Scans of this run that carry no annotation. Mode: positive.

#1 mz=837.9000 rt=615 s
x: [244.1664, 496.3269, 721.2460, 725.1541, 754.8447, 789.2069, 818.9088, 833.5587, 833.9097, 834.2303, 834.4398, 834.5821, 835.1205, 835.2537, 835.6053, 836.1028, 836.2474, 837.9001]
rel_int: [173, 161, 124, 127, 136, 152, 130, 309, 343, 303, 207, 127, 130, 133, 130, 164, 223, 999]

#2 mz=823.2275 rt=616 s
x: [117.0738, 740.5018, 770.1080, 770.1702, 771.1890, 782.5709, 811.7467, 818.8920, 819.2198, 819.5662, 819.8822, 819.9349, 820.0843, 820.5864, 820.8848, 821.5655, 821.6025, 823.2271]
rel_int: [90, 90, 76, 88, 84, 86, 78, 268, 452, 274, 106, 118, 92, 102, 126, 150, 178, 999]

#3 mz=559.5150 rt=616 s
x: [101.0777, 117.0964, 123.0442, 183.0706, 195.0550, 216.9214, 223.0972, 233.1869, 294.2992, 336.2205, 386.1397, 459.0082, 471.3064, 493.3395, 539.4308, 557.3909, 557.4261, 559.5207]
rel_int: [25, 26, 32, 35, 33, 27, 28, 44, 30, 30, 29, 35, 27, 27, 28, 35, 54, 999]

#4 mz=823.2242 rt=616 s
x: [117.0940, 306.1983, 424.2714, 582.9401, 729.7794, 765.5267, 789.1972, 795.5101, 803.8821, 804.8777, 817.9993, 818.8840, 819.2266, 819.5629, 820.0284, 820.5787, 821.5800, 823.2239]
rel_int: [80, 74, 94, 76, 78, 108, 78, 92, 139, 74, 74, 235, 303, 360, 78, 90, 151, 999]

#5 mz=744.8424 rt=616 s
x: [679.4559, 703.4482, 722.1730, 725.4879, 725.8278, 726.1750, 726.4930, 726.8359, 740.5115, 740.8440, 741.1755, 741.5109, 741.8387, 742.1766, 742.5092, 742.8539, 743.2409, 744.8391]
rel_int: [82, 62, 60, 152, 148, 57, 85, 48, 166, 844, 999, 410, 152, 78, 72, 67, 81, 441]

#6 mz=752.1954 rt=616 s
x: [99.0809, 137.1165, 175.1302, 193.0970, 302.2080, 496.8285, 518.8530, 581.8690, 663.4466, 725.5009, 725.8326, 726.1614, 726.4924, 748.1637, 749.4891, 749.5299, 749.8336, 750.1901]
rel_int: [335, 270, 241, 235, 259, 288, 335, 235, 253, 253, 999, 981, 359, 259, 288, 382, 776, 599]

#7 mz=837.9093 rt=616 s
x: [87.0439, 99.0797, 173.0781, 598.4011, 740.2084, 755.5198, 780.4291, 818.2079, 818.9283, 833.5849, 833.9034, 834.1046, 834.2242, 834.3270, 834.5735, 835.5802, 835.9049, 836.0634]
rel_int: [234, 254, 358, 259, 239, 199, 214, 244, 254, 999, 517, 214, 398, 199, 224, 770, 263, 338]

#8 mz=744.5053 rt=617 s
x: [117.0903, 380.2459, 660.4577, 725.4966, 725.8417, 726.1644, 737.4897, 740.1691, 740.3545, 740.5060, 740.8394, 741.1732, 741.5095, 741.8339, 741.9205, 742.1951, 742.5042, 744.5099]
rel_int: [42, 42, 35, 83, 84, 61, 35, 81, 35, 761, 999, 726, 266, 70, 41, 63, 36, 157]

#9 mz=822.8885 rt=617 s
x: [99.0817, 300.2508, 524.0096, 726.8264, 759.8519, 770.1857, 774.1986, 782.5576, 788.1157, 818.5490, 818.8805, 819.0539, 819.2252, 819.5755, 820.2221, 820.8795, 821.2569, 822.8935]
rel_int: [176, 132, 120, 123, 113, 129, 167, 117, 113, 605, 435, 261, 798, 315, 164, 120, 145, 999]

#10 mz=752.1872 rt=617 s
x: [117.0890, 233.1732, 301.2036, 355.2462, 373.2396, 467.8061, 526.3483, 725.4886, 725.8322, 726.1665, 726.4998, 736.5010, 741.4698, 748.8412, 749.5011, 749.8258, 750.1700, 750.5076]
rel_int: [182, 364, 182, 285, 207, 320, 241, 871, 704, 561, 566, 207, 192, 197, 714, 999, 477, 556]

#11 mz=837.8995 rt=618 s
x: [115.0732, 229.1428, 267.1721, 725.5034, 728.5642, 774.2310, 807.7109, 815.5502, 816.8953, 833.9111, 834.0598, 834.6926, 835.0997, 835.5727, 835.6407, 836.1006, 836.2462, 837.9031]
rel_int: [61, 59, 101, 74, 82, 62, 56, 85, 54, 141, 77, 56, 61, 64, 61, 90, 67, 999]

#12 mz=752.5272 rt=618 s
x: [175.1393, 233.1770, 273.1631, 286.8104, 332.2121, 351.2283, 358.2162, 495.3263, 505.3375, 725.3146, 725.8340, 726.1629, 726.5026, 748.4860, 749.5082, 749.8319, 750.1668, 750.5018]
rel_int: [189, 237, 185, 204, 213, 204, 194, 213, 260, 189, 421, 999, 336, 227, 691, 582, 762, 426]

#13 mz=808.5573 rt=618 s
x: [117.0922, 151.0837, 291.2160, 445.3058, 749.5069, 760.5255, 788.8748, 789.5354, 789.8610, 803.8857, 804.2157, 804.5471, 804.8727, 805.2112, 805.5696, 806.0301, 806.5708, 808.5511]
rel_int: [81, 107, 72, 77, 155, 91, 225, 113, 81, 113, 327, 408, 266, 281, 225, 83, 276, 999]

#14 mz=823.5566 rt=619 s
x: [134.9811, 229.1505, 331.2472, 534.3688, 726.1636, 738.4973, 740.4768, 803.5539, 803.8841, 804.2253, 819.2106, 819.5795, 820.5875, 821.0551, 821.2151, 821.5747, 821.9156, 823.5604]
rel_int: [110, 120, 137, 110, 110, 158, 120, 216, 292, 127, 120, 203, 213, 134, 148, 374, 209, 999]

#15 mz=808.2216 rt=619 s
x: [117.0919, 309.8919, 725.4932, 755.5168, 788.8635, 789.1949, 803.8827, 804.0632, 804.2154, 804.5526, 804.7472, 804.8794, 805.0703, 805.2156, 805.5912, 806.0665, 806.5709, 808.2140]
rel_int: [93, 82, 95, 107, 179, 130, 243, 134, 999, 917, 119, 336, 93, 150, 136, 95, 218, 511]

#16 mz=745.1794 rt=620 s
x: [87.0450, 117.0894, 175.1334, 540.3635, 725.4895, 725.8353, 725.9900, 726.1647, 726.5046, 735.8746, 740.5123, 741.1752, 741.5108, 741.8428, 742.5181, 743.0171, 743.4917, 745.1756]
rel_int: [44, 57, 44, 40, 162, 130, 45, 121, 54, 39, 46, 376, 303, 93, 65, 53, 74, 999]

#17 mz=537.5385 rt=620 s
x: [129.9901, 144.9856, 203.0585, 224.0952, 231.0559, 237.1041, 254.2471, 281.2951, 282.2768, 283.2800, 299.3089, 316.1552, 323.9390, 404.9713, 486.9930, 534.3262, 535.3267, 537.5312]
rel_int: [47, 36, 59, 36, 34, 33, 34, 181, 999, 219, 327, 36, 52, 38, 34, 44, 95, 392]

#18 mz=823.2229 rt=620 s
x: [273.1841, 394.2618, 631.5298, 677.4470, 705.5004, 706.9737, 759.5212, 763.8636, 774.5338, 803.5328, 803.8724, 818.9044, 819.2234, 819.5569, 819.6025, 820.5813, 821.2464, 823.2242]
rel_int: [65, 59, 66, 61, 65, 59, 72, 66, 147, 79, 91, 212, 203, 136, 79, 165, 75, 999]

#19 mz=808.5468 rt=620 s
x: [251.8649, 637.3766, 659.4239, 725.4813, 725.8488, 735.5407, 759.5232, 760.5342, 804.2302, 804.5462, 804.8941, 805.0598, 805.2123, 805.5547, 806.0795, 806.5793, 806.8940, 808.5530]
rel_int: [85, 85, 124, 112, 129, 99, 121, 109, 160, 354, 289, 97, 112, 240, 112, 230, 172, 999]

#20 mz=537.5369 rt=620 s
x: [125.0397, 180.9500, 192.9968, 210.8219, 217.1001, 252.0977, 252.1246, 271.2845, 281.2999, 282.2799, 283.2792, 284.2821, 299.3019, 300.3093, 370.9922, 485.3269, 489.7993, 537.5309]
rel_int: [46, 39, 38, 46, 41, 44, 41, 54, 227, 979, 111, 39, 235, 149, 41, 51, 47, 999]

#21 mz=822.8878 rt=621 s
x: [264.1712, 598.3915, 740.1711, 772.5057, 774.2001, 774.5345, 803.8945, 804.2090, 818.5464, 818.8918, 819.2266, 819.5604, 820.0848, 820.2122, 820.5829, 820.7320, 820.8964, 822.8903]
rel_int: [74, 76, 72, 82, 121, 97, 140, 86, 314, 308, 133, 179, 88, 113, 300, 82, 97, 999]

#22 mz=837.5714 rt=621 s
x: [173.0808, 271.1357, 393.2456, 726.1682, 726.4852, 740.1580, 740.8431, 759.5599, 773.5299, 774.5385, 779.1865, 805.1400, 822.4393, 833.2281, 833.5642, 834.5878, 835.5905, 837.5681]
rel_int: [139, 76, 84, 78, 70, 88, 205, 74, 80, 101, 90, 88, 80, 100, 336, 84, 199, 999]

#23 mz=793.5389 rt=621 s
x: [329.2022, 446.2848, 591.3957, 740.1588, 774.1835, 774.5287, 774.8677, 788.8608, 789.2009, 789.5435, 789.6112, 789.8710, 790.2006, 790.5475, 790.8681, 791.5281, 791.5646, 793.5398]
rel_int: [51, 48, 53, 48, 67, 83, 147, 53, 204, 999, 45, 736, 317, 109, 59, 77, 67, 173]

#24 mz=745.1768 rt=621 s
x: [115.0758, 120.9926, 305.8683, 409.7650, 563.3896, 621.4185, 725.4941, 725.8325, 726.1705, 726.5003, 741.1766, 741.5104, 741.8548, 742.1711, 742.8483, 743.1861, 743.5278, 745.1767]
rel_int: [50, 42, 57, 54, 54, 57, 210, 168, 107, 72, 264, 225, 114, 63, 61, 57, 68, 999]

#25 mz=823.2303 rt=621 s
x: [331.2342, 460.7977, 466.0129, 725.8344, 745.5059, 745.8906, 782.7921, 803.5465, 804.1890, 818.8826, 819.2222, 819.5516, 820.0756, 820.5381, 820.5719, 820.9171, 821.5918, 823.2240]
rel_int: [125, 58, 58, 72, 71, 67, 66, 161, 67, 178, 160, 114, 79, 91, 87, 82, 130, 999]

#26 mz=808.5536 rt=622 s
x: [137.1079, 233.1466, 316.1829, 561.3616, 750.5338, 755.2212, 759.8572, 760.1707, 804.2075, 804.2585, 804.5468, 804.8914, 804.9835, 805.0667, 805.5617, 806.5698, 806.8987, 808.5501]
rel_int: [99, 77, 66, 88, 95, 81, 167, 83, 138, 77, 253, 420, 68, 75, 140, 183, 83, 999]

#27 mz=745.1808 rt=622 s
x: [99.0813, 101.0992, 117.0914, 725.4934, 725.8215, 725.8970, 726.1641, 726.4876, 740.8309, 741.1811, 741.5000, 741.5624, 741.8366, 742.2477, 742.8485, 743.1957, 743.5270, 745.1744]
rel_int: [42, 38, 65, 176, 88, 54, 60, 55, 49, 152, 125, 37, 73, 40, 67, 101, 62, 999]

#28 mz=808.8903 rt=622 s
x: [263.9727, 563.3565, 725.8254, 759.5309, 769.7666, 773.5026, 774.5247, 789.1995, 789.8665, 804.5364, 804.6060, 804.8886, 805.2108, 805.5477, 806.5562, 806.8889, 807.0739, 808.8868]
rel_int: [97, 88, 167, 143, 83, 86, 97, 176, 83, 105, 92, 252, 110, 222, 231, 134, 145, 999]

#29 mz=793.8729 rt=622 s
x: [233.1739, 286.8591, 745.1562, 760.1962, 773.8549, 774.1797, 774.5279, 774.8192, 789.2010, 789.5282, 789.8787, 790.2076, 790.5493, 790.8675, 791.1822, 791.5441, 791.8740, 793.8738]
rel_int: [113, 138, 107, 132, 113, 116, 270, 118, 253, 162, 999, 407, 212, 289, 171, 371, 162, 859]

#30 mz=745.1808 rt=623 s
x: [81.0300, 117.0913, 306.2128, 383.2531, 525.3587, 583.8915, 725.4987, 725.8327, 726.1805, 726.4989, 737.5190, 740.8512, 741.1801, 741.5096, 741.8367, 743.1816, 743.5160, 745.1787]
rel_int: [31, 40, 42, 38, 41, 34, 60, 98, 36, 39, 41, 69, 166, 64, 43, 41, 42, 999]

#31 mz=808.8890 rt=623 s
x: [117.0926, 755.1796, 788.8623, 789.1935, 789.5265, 789.5709, 804.5466, 804.8775, 805.2162, 805.2601, 805.5421, 805.5754, 806.0730, 806.5725, 806.8976, 807.0598, 807.2333, 808.8878]
rel_int: [104, 87, 118, 125, 123, 93, 191, 222, 89, 110, 125, 120, 114, 316, 127, 83, 276, 999]

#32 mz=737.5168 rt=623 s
x: [117.0887, 313.1987, 325.2199, 409.2633, 429.2988, 438.2802, 447.2932, 467.3060, 467.8190, 496.3354, 719.4987, 734.0286, 734.5320, 734.8336, 735.1629, 735.5046, 735.8525, 737.5143]
rel_int: [347, 439, 581, 404, 411, 333, 460, 524, 404, 390, 425, 361, 623, 999, 794, 503, 446, 524]

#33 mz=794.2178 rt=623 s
x: [175.1327, 211.1401, 437.2838, 698.4765, 740.1765, 740.5048, 740.8561, 744.8254, 745.5192, 772.5207, 774.1966, 789.2116, 790.2200, 790.5426, 790.5953, 791.5699, 792.2013, 792.5555]
rel_int: [324, 331, 266, 316, 819, 489, 424, 280, 288, 302, 733, 324, 999, 597, 460, 273, 381, 395]

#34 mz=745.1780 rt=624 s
x: [101.0977, 175.1365, 235.1592, 267.1755, 402.9413, 719.4953, 725.5005, 725.8381, 726.1591, 726.4868, 741.1694, 741.5142, 741.8433, 742.1737, 742.8603, 743.1929, 743.5244, 745.1789]
rel_int: [23, 25, 35, 35, 22, 22, 43, 41, 60, 31, 69, 78, 49, 26, 28, 22, 59, 999]

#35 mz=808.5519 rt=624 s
x: [224.1571, 311.2127, 378.0090, 387.2310, 389.2532, 511.3405, 742.6591, 759.5485, 789.2275, 804.2207, 804.5386, 804.8768, 805.2461, 805.5150, 805.6671, 806.5729, 806.7958, 808.5500]
rel_int: [39, 38, 49, 55, 37, 67, 40, 47, 40, 74, 235, 92, 46, 43, 57, 81, 44, 999]

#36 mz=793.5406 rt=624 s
x: [569.3677, 642.4167, 735.8301, 740.5109, 749.7352, 764.9656, 774.2088, 774.5447, 774.8734, 789.2133, 789.5380, 789.6211, 789.8713, 790.2057, 790.5231, 790.5655, 791.5446, 793.5323]
rel_int: [72, 106, 104, 126, 70, 88, 73, 104, 83, 103, 999, 73, 743, 328, 111, 73, 80, 490]

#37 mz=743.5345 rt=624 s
x: [247.8315, 679.4756, 725.4955, 725.8350, 726.1618, 738.4727, 739.5194, 739.8219, 739.9938, 740.1721, 740.5056, 740.5658, 740.7586, 740.8427, 741.1740, 741.5048, 741.6125, 741.8392]
rel_int: [44, 46, 153, 114, 82, 49, 73, 55, 55, 769, 999, 51, 72, 621, 309, 166, 45, 51]

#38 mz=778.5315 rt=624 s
x: [725.4952, 725.8311, 726.1725, 759.5178, 759.8531, 760.1862, 774.1901, 774.5281, 774.8634, 775.1968, 775.5337, 775.5952, 775.8634, 776.0453, 776.5435, 778.5270]
rel_int: [51, 76, 31, 41, 44, 34, 165, 999, 785, 393, 185, 40, 37, 33, 37, 78]

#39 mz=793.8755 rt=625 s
x: [175.1325, 293.1959, 711.5048, 725.4872, 740.1645, 741.1680, 744.8539, 760.1984, 774.2020, 774.5383, 789.5351, 789.6007, 789.8683, 790.2070, 790.5526, 791.0276, 791.5824, 793.8738]
rel_int: [99, 84, 115, 84, 81, 77, 77, 98, 147, 87, 454, 87, 586, 298, 142, 86, 93, 999]

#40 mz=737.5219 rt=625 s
x: [81.0291, 101.0973, 267.8772, 306.2023, 325.2221, 373.7430, 409.2684, 436.3314, 496.3273, 497.3323, 524.3427, 525.3460, 734.0219, 734.4937, 734.8277, 735.1730, 735.5104, 735.8385]
rel_int: [474, 352, 323, 388, 424, 431, 446, 359, 719, 323, 367, 345, 316, 395, 999, 805, 862, 367]

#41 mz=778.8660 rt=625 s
x: [215.1475, 725.4863, 725.8253, 726.1711, 726.4950, 744.8516, 759.5266, 759.8572, 760.1993, 774.1909, 774.5273, 774.8630, 775.1975, 775.5306, 775.8600, 776.1929, 776.5685, 778.8584]
rel_int: [46, 77, 147, 73, 95, 45, 126, 109, 51, 48, 223, 999, 538, 374, 180, 52, 86, 164]

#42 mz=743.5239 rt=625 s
x: [345.2267, 408.2552, 525.3527, 725.4916, 725.8271, 735.4908, 739.5232, 739.8228, 740.0176, 740.1714, 740.2485, 740.5110, 740.7361, 740.8361, 740.9788, 741.1793, 741.5012, 743.5179]
rel_int: [89, 85, 79, 146, 144, 90, 89, 82, 112, 926, 84, 999, 87, 684, 101, 478, 171, 196]

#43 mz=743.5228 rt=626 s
x: [99.0782, 117.0910, 197.1213, 311.1952, 467.3253, 525.3463, 679.4559, 725.4894, 725.8282, 739.5011, 740.1784, 740.2301, 740.5062, 740.6436, 740.7359, 740.8437, 741.1749, 741.5144]
rel_int: [93, 92, 71, 88, 67, 73, 86, 103, 75, 88, 699, 141, 999, 77, 73, 797, 349, 174]

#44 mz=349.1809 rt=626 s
x: [90.9768, 117.9634, 151.0937, 184.0501, 249.1553, 265.1521, 293.1761, 302.0074, 302.1779, 347.1672]
rel_int: [180, 144, 306, 234, 252, 180, 306, 180, 162, 999]

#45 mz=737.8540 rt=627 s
x: [99.0778, 175.1378, 247.8347, 267.1786, 371.2367, 380.2417, 389.2497, 438.2885, 467.3173, 495.8212, 583.3927, 696.2198, 734.0334, 734.5234, 734.8290, 735.1685, 735.4904, 735.8364]
rel_int: [359, 386, 495, 377, 521, 329, 267, 307, 342, 386, 311, 320, 526, 508, 999, 561, 745, 592]

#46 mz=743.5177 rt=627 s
x: [175.1290, 389.2534, 467.3137, 524.3346, 619.4036, 725.4932, 725.8325, 726.5178, 737.4984, 738.5088, 739.4988, 740.0057, 740.1788, 740.5047, 740.8419, 741.1859, 741.5139, 741.7825]
rel_int: [71, 119, 100, 93, 76, 166, 74, 89, 110, 104, 188, 134, 912, 999, 958, 218, 253, 73]

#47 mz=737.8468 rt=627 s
x: [117.0913, 302.2101, 305.8672, 380.7491, 409.2660, 438.2831, 466.2935, 467.3071, 467.8103, 496.3339, 525.3601, 702.6758, 734.5215, 734.8218, 735.0184, 735.1551, 735.5023, 735.8384]
rel_int: [423, 387, 306, 387, 331, 739, 403, 408, 382, 306, 352, 296, 321, 545, 443, 999, 326, 454]

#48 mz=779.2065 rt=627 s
x: [90.9806, 244.1585, 389.2443, 583.4023, 664.4554, 725.5036, 725.8116, 748.9114, 759.5222, 759.8677, 760.1870, 760.5428, 774.8621, 775.1968, 775.5328, 775.8516, 776.5596, 777.5610]
rel_int: [150, 150, 200, 200, 136, 212, 192, 150, 318, 280, 286, 174, 471, 999, 872, 192, 206, 165]

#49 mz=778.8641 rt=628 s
x: [389.2504, 726.4694, 738.7339, 739.4771, 745.8317, 759.5164, 759.8503, 760.1951, 774.5309, 774.8587, 775.0393, 775.2013, 775.5338, 775.8832, 776.0617, 776.1927, 776.2927, 778.8663]
rel_int: [69, 72, 65, 61, 65, 86, 116, 156, 299, 999, 92, 804, 225, 204, 163, 82, 78, 739]

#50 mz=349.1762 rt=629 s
x: [136.1058, 207.1711, 221.0789, 281.1164, 287.1893, 289.1381, 291.1125, 304.2597, 333.2013, 347.1498]
rel_int: [566, 533, 633, 533, 999, 533, 666, 733, 533, 832]

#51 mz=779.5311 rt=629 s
x: [219.1530, 525.3619, 725.4916, 725.8320, 726.1669, 759.5190, 759.8575, 760.1885, 775.1960, 775.5176, 775.5628, 775.8567, 776.0522, 776.2092, 777.0620, 777.1927, 777.5454, 779.5307]
rel_int: [134, 134, 273, 203, 183, 520, 423, 167, 173, 287, 325, 212, 238, 126, 120, 201, 209, 999]

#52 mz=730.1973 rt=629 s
x: [87.0449, 106.9593, 117.0908, 161.1127, 175.1345, 243.1578, 362.7532, 513.0130, 563.3792, 685.4354, 686.4420, 724.8162, 726.1608, 726.4973, 726.8322, 727.0123, 728.1777, 728.4901]
rel_int: [165, 100, 126, 102, 86, 91, 100, 93, 93, 126, 136, 93, 539, 999, 518, 110, 110, 155]

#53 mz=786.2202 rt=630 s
x: [99.0808, 161.1160, 271.1534, 321.7184, 735.4885, 759.5284, 759.8541, 760.1818, 760.5274, 782.0529, 782.2822, 782.5340, 782.7917, 783.5624, 783.8532, 784.0253, 784.1948, 784.5542]
rel_int: [459, 224, 321, 275, 311, 443, 632, 387, 622, 306, 423, 999, 469, 846, 372, 265, 382, 413]

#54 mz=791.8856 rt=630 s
x: [278.1253, 305.8708, 361.2162, 495.8316, 611.4175, 744.8341, 760.5925, 774.5315, 787.5740, 788.0477, 788.1934, 788.5279, 788.8758, 789.1999, 789.5300, 789.7406, 789.8718, 790.2050]
rel_int: [140, 92, 90, 101, 106, 143, 98, 134, 92, 143, 95, 355, 747, 999, 367, 92, 344, 266]
